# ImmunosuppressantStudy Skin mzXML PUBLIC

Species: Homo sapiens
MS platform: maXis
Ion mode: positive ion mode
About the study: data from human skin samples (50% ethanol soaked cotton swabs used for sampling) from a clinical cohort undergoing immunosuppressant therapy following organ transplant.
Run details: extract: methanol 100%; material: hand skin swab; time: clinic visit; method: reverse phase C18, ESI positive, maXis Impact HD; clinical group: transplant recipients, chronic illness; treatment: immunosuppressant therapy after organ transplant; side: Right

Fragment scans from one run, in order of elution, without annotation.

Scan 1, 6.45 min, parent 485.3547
89.061:753 95.052:675 95.087:441 102.069:558 117.092:454 124.079:454 133.087:805 134.091:467 145.103:701 149.094:766 153.125:441 155.084:467 159.118:961 173.095:428 173.130:675 177.116:571 183.117:428 185.133:428 193.135:493 199.149:519 213.131:999 217.167:480 221.138:999 239.152:467 257.245:480 271.081:480 289.162:467 302.102:467 309.185:441 323.239:454 328.248:441 333.187:753 367.271:441 419.238:441 439.319:493 466.347:454

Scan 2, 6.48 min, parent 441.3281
89.063:833 97.068:999 98.036:500 109.104:651 111.110:454 113.057:485 121.041:469 121.065:469 121.101:485 125.103:424 129.070:515 149.136:712 155.112:469 157.101:439 169.100:515 179.097:454 181.080:454 183.111:500 185.132:454 189.132:454 217.156:469 224.142:454 233.069:454 234.082:515 247.261:545 249.184:500 277.138:787 285.064:621 291.281:515 303.110:591 315.203:500 330.102:560 333.187:787 361.319:469 407.234:545 439.265:908

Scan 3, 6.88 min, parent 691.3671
93.064:38 95.085:61 109.102:85 125.097:60 135.082:58 135.118:52 137.134:38 143.102:41 159.121:40 161.098:39 163.075:59 184.072:58 189.167:70 227.130:121 228.132:45 245.139:51 273.182:69 277.207:48 281.227:39 292.196:39 305.219:77 309.170:45 355.289:44 359.217:49 407.267:40 423.319:44 453.261:48 479.372:41 491.327:53 547.332:44 571.421:46 577.306:39 662.432:39 689.409:146 689.456:101 691.366:999

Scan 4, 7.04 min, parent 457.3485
95.087:61 107.088:53 111.037:63 121.102:57 125.066:68 127.083:80 133.095:70 137.138:63 140.043:78 145.102:83 147.121:89 149.139:80 159.117:78 170.103:70 181.114:59 191.105:85 197.196:72 209.078:55 211.148:63 212.027:108 219.170:68 235.138:85 235.175:49 239.124:51 243.175:63 257.106:55 257.153:68 261.153:66 265.143:68 317.205:76 329.158:63 375.306:80 399.245:66 423.378:80 455.342:80 457.350:999

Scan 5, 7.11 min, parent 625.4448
229.161:53 437.341:68 455.985:49 475.996:48 477.996:56 540.008:181 541.010:57 558.019:76 622.028:999 623.031:336

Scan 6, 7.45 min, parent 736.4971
87.045:78 89.061:398 117.091:94 124.080:93 131.072:95 133.086:999 134.094:113 144.078:162 155.101:128 166.090:139 175.099:100 177.113:610 188.103:150 199.128:155 221.139:322 225.258:85 239.151:90 283.176:165 287.144:88 289.163:89 313.312:116 333.191:232 357.336:104 377.214:239 421.240:126 427.307:101 443.291:116 611.320:85 733.462:74 734.467:77

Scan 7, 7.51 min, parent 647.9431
87.045:50 89.061:274 102.069:50 117.093:108 124.081:63 131.072:53 133.087:999 134.090:86 144.077:87 166.091:83 175.098:71 177.113:628 178.115:90 188.104:54 221.139:202 265.165:56 283.175:194 289.162:100 313.309:59 333.187:251 377.214:196 419.227:65 421.240:167 485.344:54

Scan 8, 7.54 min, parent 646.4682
87.045:138 89.062:386 102.067:105 111.080:143 117.093:195 133.087:999 134.090:128 135.116:178 171.100:133 175.099:135 177.112:651 184.073:228 185.126:110 189.111:163 201.126:180 211.091:115 221.139:273 279.153:145 283.171:175 289.161:123 313.312:163 327.202:213 329.173:145 333.189:295 349.196:140 365.193:120 377.213:390 397.234:105 455.337:110 457.309:118 463.258:130 507.275:145 625.445:145 644.408:133

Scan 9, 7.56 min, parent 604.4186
87.047:104 89.061:541 90.065:134 117.092:105 133.087:999 134.091:237 144.077:114 175.097:99 177.112:636 178.116:117 188.102:119 221.138:215 225.256:100 239.148:165 283.174:238 333.190:325 375.200:113 377.215:247 419.227:123 421.239:184 441.322:149 471.329:125 485.340:117 569.309:116

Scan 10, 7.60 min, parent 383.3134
94.076:77 95.087:72 121.109:103 129.049:82 129.091:123 159.133:105 175.132:87 195.115:80 210.152:82 255.800:87 381.427:98 383.312:999

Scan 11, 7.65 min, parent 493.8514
89.061:481 91.077:82 117.093:154 124.076:78 133.087:999 134.091:104 177.112:538 221.136:95 261.127:97 265.163:73 283.175:76 289.168:92 333.188:209 375.199:144 377.216:292 413.287:137 419.225:167 421.244:171 422.239:100 437.234:97 463.250:94 471.326:103 481.259:229 485.340:130

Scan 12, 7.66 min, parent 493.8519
89.061:615 97.106:252 107.085:241 111.080:335 131.073:318 133.087:950 142.089:258 177.113:999 221.140:236 239.087:247 239.146:324 283.182:467 289.161:648 333.193:675 347.167:302 349.283:252 375.197:340 377.211:708 393.204:252 419.226:252 421.235:395 427.303:335 437.233:593 457.319:230 481.261:582 485.342:379 491.336:313

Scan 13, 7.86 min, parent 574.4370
91.054:17 98.104:18 98.986:17 121.101:24 131.085:19 139.083:18 140.066:17 142.084:25 144.087:17 145.102:35 154.092:19 168.109:28 171.092:20 171.115:19 175.082:17 179.067:21 201.131:42 201.168:22 209.116:20 221.120:18 222.137:18 235.071:18 239.132:17 241.105:18 249.107:31 251.127:18 253.119:21 275.160:34 313.277:36 327.293:22 414.233:18 505.299:29 517.392:18 522.435:18 572.391:18 574.437:999

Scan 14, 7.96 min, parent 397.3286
81.059:81 95.052:65 120.074:65 133.078:72 148.126:74 158.975:74 159.119:72 169.164:67 181.088:72 205.086:67 209.079:47 210.088:81 296.294:65 377.284:83 379.315:67 397.328:999

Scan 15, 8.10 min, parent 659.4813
85.103:89 87.047:82 89.061:446 95.086:162 117.093:181 133.087:999 155.103:97 157.085:101 175.098:136 177.113:652 185.130:84 188.103:93 189.115:86 213.114:207 217.194:98 219.120:80 221.139:161 225.073:78 227.129:240 239.238:80 283.177:189 313.275:102 327.201:158 333.187:246 341.341:101 377.211:136 383.205:109 393.199:75 401.223:89 421.242:123 455.336:98 463.244:119 465.262:104 469.352:92 613.331:92 657.466:98

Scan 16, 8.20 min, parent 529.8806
89.061:577 97.101:139 117.094:140 131.070:114 133.087:999 177.113:800 178.115:162 188.101:149 199.095:116 221.140:338 227.127:113 239.150:127 243.117:129 289.161:205 313.272:132 327.200:114 333.188:359 375.203:117 377.215:370 378.221:112 421.241:287 437.236:160 457.319:122 463.251:148 481.263:176 483.367:108 485.346:138 515.349:110 525.289:679 526.295:176

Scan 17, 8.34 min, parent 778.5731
97.066:33 109.091:32 133.106:46 140.116:34 149.093:47 161.099:33 168.107:32 188.111:31 219.140:44 227.129:37 233.136:34 241.244:31 242.148:31 255.152:33 267.157:43 271.209:32 277.141:39 291.122:33 291.213:60 294.173:32 300.122:31 305.225:45 323.141:32 323.184:34 342.293:31 343.267:34 357.258:31 364.220:32 379.337:32 505.303:32 601.488:31 617.443:52 730.453:31 775.544:133 776.542:130 778.572:999

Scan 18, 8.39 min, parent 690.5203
122.038:161 133.083:161 163.087:123 171.097:183 189.113:214 195.092:148 211.096:142 225.168:151 227.127:277 250.156:136 307.148:161 313.268:214 317.181:189 361.237:148 363.204:224 377.234:126 397.219:148 407.203:151 419.240:142 431.244:259 434.223:151 435.241:189 437.250:158 477.355:176 483.371:303 484.367:123 501.354:186 505.350:246 653.465:173 654.449:136 687.268:126 687.440:580 687.478:413 688.447:413 688.477:416 690.520:999

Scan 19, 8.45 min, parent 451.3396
109.069:62 126.065:74 135.114:52 143.085:74 149.132:78 151.081:74 159.117:74 161.099:174 162.101:78 169.056:74 184.890:57 185.008:76 193.154:90 225.076:81 347.196:74 349.017:81 379.182:90 391.042:71 405.295:64 406.308:48 451.338:999

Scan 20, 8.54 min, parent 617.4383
95.087:96 98.107:59 107.088:94 133.100:62 135.117:86 143.090:78 161.134:73 164.126:65 210.160:59 211.100:64 219.211:72 241.161:80 263.159:78 265.135:59 277.151:72 319.181:86 331.159:80 333.167:156 334.163:61 335.175:69 347.222:59 359.177:75 361.199:139 362.202:167 363.215:100 393.353:69 393.978:92 394.357:59 411.361:67 429.299:61 477.358:61 493.997:61 540.009:164 558.036:96 615.424:465 617.438:999

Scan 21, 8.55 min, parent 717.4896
109.066:129 125.099:200 137.096:117 153.092:131 171.108:106 173.092:124 181.088:103 189.112:276 227.128:611 262.223:113 262.255:507 272.256:124 280.262:126 307.155:124 333.167:269 345.170:122 347.188:142 351.130:96 361.236:152 375.215:115 377.224:133 397.219:113 415.229:122 421.238:101 425.351:103 433.217:154 435.235:115 462.245:108 505.345:106 511.400:138 517.452:99 533.380:131 561.406:113 715.479:565 715.623:108 717.494:999

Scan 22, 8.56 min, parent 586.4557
95.048:258 123.042:353 125.095:313 137.096:421 139.043:258 139.077:353 139.113:306 149.097:449 151.110:313 153.091:347 163.121:251 165.087:333 167.107:999 168.110:340 177.097:258 177.127:347 191.103:258 195.102:870 196.107:251 197.075:265 221.081:265 229.167:251 253.099:285 263.161:707 275.163:945 276.168:347 293.174:945 294.179:326 303.132:258 303.165:401 329.245:306 349.266:380 411.361:883 431.311:272 432.312:272 583.294:326

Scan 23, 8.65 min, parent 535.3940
276.165:45 279.154:50 281.293:183 282.279:999 283.283:198 299.306:140 535.395:900

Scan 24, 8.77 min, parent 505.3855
82.075:80 95.050:77 97.080:101 119.090:75 137.092:75 145.108:82 149.095:70 159.118:70 161.099:72 161.134:77 205.133:70 249.141:49 289.096:87 308.159:98 322.326:77 404.318:91 457.264:61 477.351:68 488.401:70 502.337:59 502.394:51 503.289:124 503.358:110 503.410:59 505.385:999

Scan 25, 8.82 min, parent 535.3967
47.902:17 80.053:19 93.074:14 97.064:14 102.057:16 113.060:14 113.100:14 125.059:20 147.116:14 149.098:15 172.115:17 191.143:14 201.168:17 251.139:15 263.161:12 276.164:16 279.159:21 281.298:32 282.278:141 283.164:14 283.284:28 295.155:18 299.307:27 327.149:14 347.252:14 364.293:16 377.298:14 399.476:14 415.198:14 418.288:16 469.311:15 499.283:16 532.364:20 533.135:13 533.375:23 535.397:999

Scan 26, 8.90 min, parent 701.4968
123.086:100 153.091:94 175.153:120 185.099:89 195.105:120 227.183:109 233.072:94 237.115:113 243.135:94 261.146:218 267.117:120 291.157:96 301.184:87 303.161:100 317.171:150 333.165:111 333.206:102 361.237:109 415.208:137 417.224:999 418.227:131 419.236:187 420.241:98 445.256:172 461.362:89 489.383:104 543.397:133 545.415:183 559.411:113 561.408:115 630.408:131 631.436:89 698.997:122 699.421:128 699.482:568 701.494:914

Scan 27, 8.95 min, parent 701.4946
109.064:58 155.142:70 175.123:61 187.119:63 252.195:59 261.148:269 262.151:86 266.140:63 283.174:59 285.172:69 291.305:59 299.199:61 307.190:67 317.175:66 319.198:67 345.205:94 403.243:88 415.215:125 417.223:470 418.229:166 443.246:72 443.285:64 445.259:66 446.264:100 447.273:83 501.542:61 546.419:66 561.427:63 585.051:61 627.458:63 698.466:103 698.580:89 698.997:98 699.485:464 699.984:77 701.498:999

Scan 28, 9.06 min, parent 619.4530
115.080:91 209.081:81 211.096:265 212.099:70 263.161:214 269.941:89 291.191:89 307.191:84 311.955:107 318.173:88 331.954:95 333.168:95 333.947:79 334.207:91 361.235:238 362.234:126 363.215:191 364.215:72 372.968:75 373.965:70 393.974:123 411.360:322 412.361:147 413.978:70 415.982:105 433.346:166 434.347:72 451.356:126 455.984:135 475.995:151 477.993:142 540.009:321 573.401:74 616.585:103 617.466:149 619.454:999

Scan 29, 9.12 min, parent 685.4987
91.052:61 95.089:66 99.046:56 125.099:156 131.076:54 145.098:66 149.097:85 177.095:59 179.043:50 182.089:64 225.044:53 233.113:84 317.175:71 317.217:81 319.137:60 343.220:61 345.236:77 355.072:57 359.217:52 373.083:64 377.230:53 401.229:999 402.236:384 403.242:155 404.246:67 405.236:105 411.196:57 429.261:130 430.270:109 431.242:57 431.273:222 432.280:56 669.482:63 682.558:61 683.482:260 685.495:485

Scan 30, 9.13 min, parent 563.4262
91.053:39 109.101:39 143.083:41 165.124:30 191.112:27 227.178:33 265.114:33 267.278:33 279.156:73 280.151:26 298.345:28 299.312:33 305.128:34 307.188:27 310.308:72 311.311:37 329.339:33 389.308:33 403.162:35 417.221:33 476.379:25 502.416:36 516.335:38 517.380:32 561.336:33 561.351:120 561.400:104 561.442:62 563.427:999

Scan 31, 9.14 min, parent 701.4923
191.108:62 205.090:82 217.117:90 223.093:116 223.132:110 233.116:65 235.132:76 237.113:82 289.140:86 289.177:76 309.277:102 311.147:98 317.175:98 343.236:73 347.216:98 361.229:73 389.241:65 401.233:71 403.242:82 406.234:74 413.267:67 417.226:415 418.228:160 419.243:83 445.259:116 446.258:64 447.277:147 459.383:96 501.390:89 569.305:70 573.451:65 589.450:93 645.441:76 698.445:85 699.486:279 701.498:999

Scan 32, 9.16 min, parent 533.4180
95.052:50 99.046:58 109.107:56 129.075:49 152.121:53 157.104:36 161.097:41 163.076:47 170.033:56 173.080:49 175.121:47 201.128:49 201.156:49 207.177:59 217.114:53 249.139:44 256.125:49 262.183:49 291.121:32 333.250:49 341.166:55 368.088:59 531.314:50 531.391:82 531.425:71 531.483:38 533.418:999

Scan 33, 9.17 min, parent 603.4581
81.072:88 93.074:88 109.101:112 117.094:96 121.100:88 123.080:93 131.089:88 137.093:96 151.047:91 151.154:88 169.069:93 181.088:88 197.079:99 202.098:112 209.082:93 293.172:135 303.194:122 305.170:99 317.174:114 319.188:999 320.190:288 329.151:99 331.232:109 344.214:88 345.204:218 346.211:210 347.214:140 348.223:91 444.348:164 445.360:117 601.376:112 601.452:218 601.494:109 601.509:148 601.544:150 603.455:693

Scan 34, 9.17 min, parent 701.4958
106.079:76 124.087:84 151.113:77 163.080:71 193.086:79 207.137:94 209.093:71 231.145:69 291.157:86 309.279:128 319.175:76 319.223:79 329.151:86 375.211:89 379.232:101 401.237:116 402.235:111 415.208:228 416.208:89 417.225:683 418.226:148 419.236:243 429.271:99 431.269:76 447.273:260 487.398:72 643.450:76 645.444:166 646.453:131 690.388:71 698.452:173 698.940:84 699.480:279 699.615:77 699.981:79 701.495:999

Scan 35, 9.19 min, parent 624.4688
135.118:50 151.115:52 211.095:142 268.987:42 275.165:75 329.198:53 343.183:59 351.963:54 367.219:68 393.976:85 395.361:58 396.367:42 415.971:48 447.281:57 455.989:120 476.004:44 477.983:67 540.005:177 558.017:97 621.424:50 621.470:75 622.028:999 622.473:57 624.467:98

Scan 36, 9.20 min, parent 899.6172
87.045:999 117.091:250 134.126:163 145.085:220 157.117:208 175.131:522 190.138:159 203.128:818 207.097:185 218.166:242 221.132:166 233.175:204 261.171:356 263.208:174 265.133:144 291.157:307 307.146:231 313.201:151 319.187:166 351.213:159 359.190:174 375.229:148 399.237:189 417.243:163 475.293:151 617.428:261 643.454:182 661.443:170 683.494:155 685.498:197 707.439:182 861.559:155 895.723:151 896.572:174 896.672:238 897.630:500

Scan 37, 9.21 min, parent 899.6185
87.045:999 99.084:172 117.095:122 139.078:137 159.121:186 175.130:111 203.127:323 217.120:114 226.093:108 233.180:192 261.170:338 265.147:125 267.210:114 317.173:201 319.214:134 325.167:122 329.159:151 347.211:108 359.253:157 411.366:119 417.247:125 473.266:122 475.276:140 563.389:111 586.451:111 593.445:157 599.459:189 635.927:114 671.461:151 725.543:125 771.387:140 777.543:117 882.580:108 896.623:137 897.608:303 899.623:801

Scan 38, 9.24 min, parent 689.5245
93.066:71 111.079:69 123.039:88 151.116:77 169.092:81 249.110:90 261.147:162 263.125:81 265.136:71 293.166:131 309.170:105 309.277:93 310.285:76 319.188:332 347.146:77 361.209:112 375.205:90 377.228:183 401.231:177 403.243:86 405.222:133 431.275:374 432.277:77 433.292:348 434.299:109 487.355:74 573.447:303 574.506:84 612.932:71 629.514:102 631.489:81 686.438:148 686.500:146 687.345:72 687.510:348 689.531:999

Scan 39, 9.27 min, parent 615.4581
131.083:42 133.099:70 175.114:76 179.098:41 181.086:44 301.136:84 307.189:92 313.265:42 317.172:999 318.178:192 319.182:43 357.203:77 361.241:59 439.367:56 537.356:41 547.429:49 615.460:296

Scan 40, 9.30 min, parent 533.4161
123.085:94 133.111:74 135.117:76 137.099:47 147.072:67 167.068:67 193.085:76 205.087:72 217.121:51 223.089:60 231.143:67 247.173:72 249.147:49 258.035:72 262.940:69 263.163:999 263.208:67 264.165:150 265.165:58 271.122:78 282.287:69 293.163:72 311.327:80 431.270:85 531.411:110 533.414:224
